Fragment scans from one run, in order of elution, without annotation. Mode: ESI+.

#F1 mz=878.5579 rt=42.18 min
# peak_mz	INTENSITY (%)
286.8688	54
327.1242	21
527.6830	17
539.4583	23
550.5234	47
551.5286	44
594.4301	26
595.4080	23
605.5397	15
608.3889	15
618.6226	40
620.3422	24
623.4337	70
624.5643	29
630.6256	20
640.4660	15
647.5819	15
668.8084	20
685.3700	19
693.5499	30
704.4066	15
706.5013	30
718.3286	20
728.4603	17
734.3168	17
737.8472	39
784.7185	33
786.5422	16
791.9313	26
818.5986	91
819.5815	26
820.5981	37
833.5872	35
860.4609	100
861.5858	23
862.6478	16

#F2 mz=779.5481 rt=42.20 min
# peak_mz	INTENSITY (%)
184.0156	52
184.9589	7
186.1395	12
231.1759	55
253.8339	10
271.1998	12
309.3683	6
311.1803	8
312.3344	6
313.3194	24
314.2086	7
330.3702	7
385.3019	12
386.3102	34
387.3773	30
421.2942	7
427.4416	8
429.3299	6
449.6539	6
469.2585	7
491.4480	9
537.3093	10
549.5524	100
550.3912	8
562.4760	8
607.4725	21
625.5986	9
638.4789	9
648.6371	10
656.3484	9
681.5631	8
692.4478	10
703.6138	11
716.6833	8
761.5688	75
762.6847	7

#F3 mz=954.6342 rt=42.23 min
# peak_mz	INTENSITY (%)
330.9731	16
331.9388	3
342.3395	3
368.2391	5
441.3944	4
582.5266	4
591.5574	2
623.5728	18
626.4758	3
634.8331	8
657.2002	4
659.5101	2
664.4657	4
669.5922	3
712.5870	4
749.3882	2
750.9634	3
795.6232	4
810.5752	2
910.6719	3
912.5140	3
936.6410	100
937.5406	5

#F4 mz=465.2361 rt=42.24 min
# peak_mz	INTENSITY (%)
154.9850	6
184.0579	5
185.0682	2
195.1377	2
227.2822	2
269.3392	2
283.1714	7
293.1942	33
311.2847	100
312.0566	4
329.1933	2
331.1517	2
343.0710	3
357.1553	2
385.3573	2
402.4561	3
405.3636	4
409.1876	2
419.4002	6
420.3555	32
429.4613	6
446.2190	6
447.3044	37
448.2582	14

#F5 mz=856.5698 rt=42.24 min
# peak_mz	INTENSITY (%)
97.9507	4
120.9649	10
121.0939	4
121.1001	4
153.0336	4
184.0722	100
185.0771	7
207.9967	53
224.9379	6
251.9486	4
256.9776	4
417.7855	5
453.4759	4
637.4800	4
639.5377	4
649.5139	8
671.4964	22

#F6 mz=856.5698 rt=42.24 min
# peak_mz	INTENSITY (%)
184.0351	7
207.9953	5
232.0444	2
283.0148	3
313.2003	5
526.4545	2
575.5404	2
597.4953	4
621.4774	24
623.5115	34
624.7913	6
625.6629	8
626.5099	2
639.4725	69
640.4219	2
649.6326	5
671.4681	100
684.5182	2
689.4469	3
758.5964	6
769.6051	14
782.5293	4
783.6273	4
793.6122	17
811.6169	6
838.6608	13
839.5857	2

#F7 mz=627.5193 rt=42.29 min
# peak_mz	INTENSITY (%)
131.0480	7
142.9856	7
145.0758	5
145.9881	5
161.0938	5
171.0605	6
173.0773	6
175.0902	5
184.1397	6
185.0456	7
187.0479	5
199.1240	4
201.1124	6
202.1897	5
203.1228	5
204.1347	6
213.1062	7
214.1274	5
216.0549	4
227.1454	6
240.1763	6
241.2393	7
243.1774	6
269.0900	6
270.2282	12
313.2933	11
314.2198	25
315.2387	17
316.2182	9
339.2291	57
340.2100	100
341.2318	73
369.2009	11
370.3091	10
371.3106	5
609.4193	14

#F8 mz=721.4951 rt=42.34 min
# peak_mz	INTENSITY (%)
183.9906	70
185.0249	23
185.9927	55
219.0666	10
279.2322	17
283.1615	9
311.2724	12
313.3739	13
343.2449	14
344.9289	7
355.3685	7
409.3357	8
436.3765	8
469.3893	19
478.2083	12
523.1232	7
536.4830	14
539.1595	15
547.2591	7
549.5623	26
550.4368	15
580.5656	9
593.5073	16
595.5302	13
623.4105	58
659.6290	12
661.4534	12
664.3328	9
675.5071	19
676.5735	25
678.4849	11
680.5640	13
685.6431	9
693.7916	8
703.5873	100
704.4448	17

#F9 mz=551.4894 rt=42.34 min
# peak_mz	INTENSITY (%)
121.0657	15
122.0476	8
123.0636	15
124.1446	13
125.1356	6
135.0635	18
136.1139	16
137.1025	12
138.0305	11
139.0843	10
149.1141	9
150.0112	5
151.0845	7
152.1205	6
163.0146	9
219.1497	37
220.2430	36
221.0988	16
222.2187	4
223.1635	5
237.1698	85
238.1808	100
239.1358	74
240.1625	53
241.2171	20
293.2715	7
294.1608	6
295.2466	7
296.3191	6
313.2917	20
314.2404	48
315.2626	18
476.5262	6
477.5061	14
495.4806	6
533.4883	10

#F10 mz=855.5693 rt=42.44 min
# peak_mz	INTENSITY (%)
184.1037	16
185.0067	7
231.0714	19
319.2158	5
385.2409	7
469.3006	5
525.3765	8
543.1377	12
545.1440	5
581.6412	6
593.7512	7
595.6212	14
597.4542	7
598.4548	5
599.3973	5
611.7394	10
623.4754	11
624.6373	100
625.5208	39
626.5490	5
655.5343	5
670.4969	7
672.3979	5
678.6527	6
701.5160	9
714.5350	9
738.6993	5
755.7367	6
763.1013	9
773.5475	5
781.5184	45
783.7354	7
796.7357	5
837.6273	29
838.5052	5
839.3351	7

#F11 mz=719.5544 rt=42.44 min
# peak_mz	INTENSITY (%)
124.9992	2
184.0723	100
185.0759	26
186.0765	11

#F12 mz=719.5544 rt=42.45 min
# peak_mz	INTENSITY (%)
184.0179	100
185.0242	29
186.0161	13
701.5457	26

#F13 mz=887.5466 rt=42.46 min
# peak_mz	INTENSITY (%)
313.3676	2
314.2955	4
339.3579	3
369.3072	4
370.3165	6
371.3884	4
623.4286	2
624.6915	4
625.5664	20
626.6231	32
627.5628	100
645.5669	2
700.6447	5
702.5454	15
715.5521	2
829.6392	2
869.6583	5

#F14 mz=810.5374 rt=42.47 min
# peak_mz	INTENSITY (%)
184.0260	52
327.2542	3
392.2854	11
419.3020	10
623.5812	9
624.5720	12
625.5558	100
626.4532	3
638.5551	14
656.5613	2
669.5660	24
792.6791	16

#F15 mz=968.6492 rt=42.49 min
# peak_mz	INTENSITY (%)
307.2445	6
319.2683	11
368.2701	27
376.0576	6
379.2297	10
394.3907	8
430.1365	17
482.4575	13
483.4009	14
525.2963	12
558.5654	8
601.6748	17
606.3658	14
624.9503	8
636.5824	8
656.1998	17
671.6399	8
694.4958	7
704.3839	7
750.7598	12
796.7878	13
827.4940	12
838.8429	8
863.2367	15
887.8002	7
891.9392	16
893.8049	10
895.7100	17
908.3971	21
910.6461	14
918.7368	9
924.7223	45
932.6790	52
934.6788	14
936.5547	9
950.6582	100

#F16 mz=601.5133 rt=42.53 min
# peak_mz	INTENSITY (%)
133.0372	5
135.0582	11
147.1288	4
149.0390	6
151.1538	4
161.1126	9
163.1602	6
175.1023	6
177.1605	5
179.0453	4
189.2447	7
191.2026	6
195.1832	4
203.2155	5
227.1472	4
245.1692	13
247.1871	13
249.2916	6
263.2322	44
265.2039	52
271.2793	4
283.3074	4
301.2214	6
313.2510	22
314.2734	53
315.2263	40
319.2162	52
320.3646	4
321.3094	26
339.3037	6
509.5848	7
527.5133	22
545.5743	10
565.5112	4
583.4970	15
601.5204	100

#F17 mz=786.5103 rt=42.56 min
# peak_mz	INTENSITY (%)
184.0722	100
185.0761	4
313.2723	10
314.2754	10
315.2779	5
575.4995	2
599.4992	4
600.5023	5
601.5057	28

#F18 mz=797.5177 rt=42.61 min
# peak_mz	INTENSITY (%)
106.8901	3
127.0459	2
133.8969	3
155.0130	3
165.9781	3
184.0720	100
185.0765	9
201.2182	3
258.1912	3
269.2240	5
294.2284	5
294.9539	4
311.2340	14
312.2382	13
313.2713	24
314.2753	24
315.2773	11
365.3776	3
367.2605	11
368.2632	18
369.2657	13
378.9543	3
442.7514	3
491.9962	3
519.5493	3
549.4852	4
550.4863	14
554.7062	3
612.5052	7
623.4905	10
624.4927	8
625.5052	45
643.5096	5
797.5159	21

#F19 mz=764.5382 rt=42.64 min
# peak_mz	INTENSITY (%)
183.9614	100
184.9876	6
198.8906	20
375.2623	6
385.9857	4
401.2570	8
404.2443	3
434.1591	3
479.4111	3
482.4034	3
496.3301	3
509.2466	5
511.3076	3
524.3177	4
526.2394	26
528.3735	4
549.5048	15
576.8447	7
577.5457	16
578.5189	8
579.5438	28
592.4189	8
605.6489	4
611.5857	5
623.5448	75
624.4935	6
659.4805	5
666.5278	3
689.4961	3
691.3718	4
705.5031	3
706.6892	4
719.5854	6
729.0121	4
746.5983	76
747.4834	4

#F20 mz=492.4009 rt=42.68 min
# peak_mz	INTENSITY (%)
112.0094	14
121.9475	16
124.9991	100
149.0221	30
184.0718	88
272.2847	16
346.8619	17
382.7817	15
433.7520	16
439.8245	15
447.7731	16
460.3120	17

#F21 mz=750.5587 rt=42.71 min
# peak_mz	INTENSITY (%)
184.0210	31
478.3344	41
496.2938	100
496.9373	4
609.5084	3
732.6671	8

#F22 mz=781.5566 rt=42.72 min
# peak_mz	INTENSITY (%)
183.9717	54
185.0598	12
207.9751	14
231.0272	8
313.2972	8
363.3116	12
521.3629	11
538.4171	11
543.3192	11
545.1174	10
549.5966	9
550.4806	29
551.4258	11
563.4958	9
564.5790	9
575.6315	14
609.6100	32
610.6030	16
622.5747	12
624.5916	43
627.4589	14
640.5860	35
650.4135	27
651.4925	37
667.5621	8
670.0118	12
683.5319	16
684.6979	15
695.3784	25
705.5352	7
707.5961	33
718.6498	7
735.4789	15
736.2761	13
763.4712	100
764.4183	21

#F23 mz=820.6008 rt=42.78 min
# peak_mz	INTENSITY (%)
95.0851	4
100.1116	100
109.1007	2
121.1004	2
124.9993	3
135.1162	2
184.0722	42
313.2712	2
549.4850	11

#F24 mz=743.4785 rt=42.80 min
# peak_mz	INTENSITY (%)
183.9817	3
194.9075	81
487.2971	6
505.3172	2
507.2490	3
549.4787	72
550.3885	2
571.4722	100
589.5106	11
669.4550	5
687.5408	3
725.4459	11

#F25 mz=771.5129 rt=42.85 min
# peak_mz	INTENSITY (%)
95.0849	5
102.0292	3
129.1493	3
171.9641	3
184.0721	100
184.8833	3
185.0759	14
189.1628	5
195.0013	33
196.0060	6
269.2245	10
287.2345	15
313.2719	37
340.9474	3
343.2596	16
354.7261	4
361.2682	4
398.6617	3
439.3509	3
440.2988	3
505.2659	3
576.5018	7
577.5071	5
599.4960	13
652.5829	3

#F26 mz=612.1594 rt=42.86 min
# peak_mz	INTENSITY (%)
149.0435	3
221.0832	4
223.0623	52
225.0414	41
239.0930	3
281.0495	50
283.0282	3
285.0082	38
287.0061	2
299.0601	100
355.0679	75
357.0661	3

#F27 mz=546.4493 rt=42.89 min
# peak_mz	INTENSITY (%)
184.1114	4
361.2595	3
369.3410	2
374.1784	2
430.4243	2
447.3502	100
448.3228	4
449.2445	2
483.1716	9
486.3262	3
487.2556	6
488.4027	3
501.3421	4
510.5335	3
528.3757	28
529.3193	29
530.4236	2

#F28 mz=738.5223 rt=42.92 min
# peak_mz	INTENSITY (%)
183.9688	100
184.9385	21
274.0186	7
276.2762	8
299.2783	8
304.2576	25
309.1437	14
310.3581	16
327.2941	11
360.3107	13
378.2806	18
401.3008	21
409.4373	9
439.2071	11
449.2922	18
455.2408	10
461.4308	7
463.0602	9
464.2299	8
478.3162	16
528.3380	20
549.5133	28
553.4755	8
564.3812	9
566.9653	12
569.7020	10
596.5377	10
597.5282	28
602.5192	24
626.2444	11
643.9120	18
667.6613	8
680.4880	16
681.5457	8
720.6069	11
721.6591	11

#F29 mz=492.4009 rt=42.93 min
# peak_mz	INTENSITY (%)
124.9990	77
149.0226	100
167.0339	12
184.0722	71
418.6629	10
468.3205	8

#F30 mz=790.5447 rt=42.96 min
# peak_mz	INTENSITY (%)
184.0224	16
341.3318	3
385.3698	3
388.2786	14
406.3083	9
531.3503	3
573.4919	5
575.5122	100
576.4171	5
605.5336	5
618.5713	2
619.5647	2
649.5496	48
729.5986	7
747.5404	2
772.5435	20
773.6007	11

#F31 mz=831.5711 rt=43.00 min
# peak_mz	INTENSITY (%)
184.0038	29
231.0067	9
363.2582	9
447.1909	29
496.7631	9
505.3864	14
509.2806	6
519.1783	8
545.2030	19
549.4963	6
553.2330	6
571.3984	17
576.4927	8
593.3201	6
599.4615	10
600.5735	62
601.4965	21
615.4615	6
624.5743	9
645.6246	13
646.5701	54
659.5383	13
674.4814	17
675.8571	6
686.8923	5
690.6527	18
733.6029	9
743.6672	5
744.6360	35
757.5859	34
771.5496	5
783.6364	18
788.5626	6
795.6750	6
813.5830	100
814.3887	7

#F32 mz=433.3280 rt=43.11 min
# peak_mz	INTENSITY (%)
85.0756	20
127.0669	42
141.0642	53
148.9561	45
239.1043	4
269.1324	2
274.1609	4
275.0897	100
289.1255	87
293.1711	18
307.2407	18
320.9261	12
322.9566	9
415.3113	7

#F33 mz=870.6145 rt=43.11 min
# peak_mz	INTENSITY (%)
100.1116	100
184.0723	7
203.1779	2
313.2717	13
599.4995	12

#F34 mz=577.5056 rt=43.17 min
# peak_mz	INTENSITY (%)
121.0422	12
123.0210	13
133.1001	11
135.1660	14
136.1607	18
137.0572	12
149.1091	17
151.1017	14
161.0738	16
162.0633	13
163.1593	20
164.1288	18
175.0667	16
176.1241	14
177.1413	17
178.1535	13
189.1455	13
237.1842	21
238.2085	17
239.1516	50
240.1587	58
241.1931	23
245.1825	16
246.1755	21
247.1961	16
263.3042	75
264.1973	98
265.1749	72
266.1782	36
319.2105	42
320.2578	100
321.2150	86
502.5446	15
503.4623	60
521.5243	12
559.4448	13

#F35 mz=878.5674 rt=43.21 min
# peak_mz	INTENSITY (%)
184.0597	28
272.2511	6
278.1724	13
336.2267	8
466.3361	9
494.2635	11
563.5623	11
571.4360	8
575.5753	24
577.4296	15
583.9215	11
591.9315	8
599.5469	17
607.4547	16
617.4637	8
618.5664	100
619.2073	8
626.3521	6
648.4756	9
690.4531	6
693.6167	8
699.4701	6
707.6484	12
749.5245	6
755.6168	6
791.5555	10
792.4810	13
802.6089	7
815.8838	10
818.5493	10
820.6017	41
834.3818	6
846.8148	13
860.0615	17
860.6676	100
861.7211	9

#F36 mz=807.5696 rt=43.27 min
# peak_mz	INTENSITY (%)
184.0998	70
185.0266	11
230.9743	11
353.3631	5
480.5137	6
481.4771	8
495.1695	4
501.3932	4
510.4254	5
547.5011	4
566.2987	4
567.3506	13
569.2454	5
571.3859	4
575.5814	10
576.5141	65
590.5275	6
600.4758	8
620.5378	5
622.6500	39
635.4858	34
636.5631	10
649.7814	8
650.5991	19
666.5126	24
667.1836	4
702.5359	5
719.4463	5
720.6041	10
733.4891	8
746.4508	6
749.7657	6
762.8290	4
788.8599	20
789.5736	100
790.6775	8

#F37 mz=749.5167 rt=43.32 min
# peak_mz	INTENSITY (%)
184.0471	100
185.0695	14
338.2835	8
364.2054	6
365.3429	13
366.2599	3
385.3130	9
386.3579	6
421.4214	5
437.0311	3
450.3253	3
474.9273	4
490.3601	3
492.3116	3
497.5014	4
550.5433	8
564.4503	10
566.5999	5
567.4657	4
575.6368	13
576.5944	26
577.6227	85
595.5894	5
608.5963	16
619.5724	3
623.4857	3
668.7249	3
689.2675	10
690.5869	33
691.5548	5
692.2877	3
701.5549	9
705.7828	4
713.6721	7
731.6174	52
733.5469	6

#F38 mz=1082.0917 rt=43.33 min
# peak_mz	INTENSITY (%)
573.1291	32
601.1091	78
1063.6274	6
1064.9857	100

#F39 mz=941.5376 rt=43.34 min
# peak_mz	INTENSITY (%)
194.9583	100
349.1059	2
575.6017	30
637.2505	3
653.6890	16
769.4652	15
923.5651	10

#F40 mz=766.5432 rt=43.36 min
# peak_mz	INTENSITY (%)
184.0663	4
382.1746	100
383.0235	3
385.3015	8
403.3456	4
549.5043	37
625.5134	11
748.5535	12
749.5154	2

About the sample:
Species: Mus musculus
Material: lung
Strain: C57BL/6J
Method: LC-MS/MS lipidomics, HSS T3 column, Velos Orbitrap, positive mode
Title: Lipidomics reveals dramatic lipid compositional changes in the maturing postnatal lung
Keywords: lipidomics, metabolomics, lung, development, proteomics
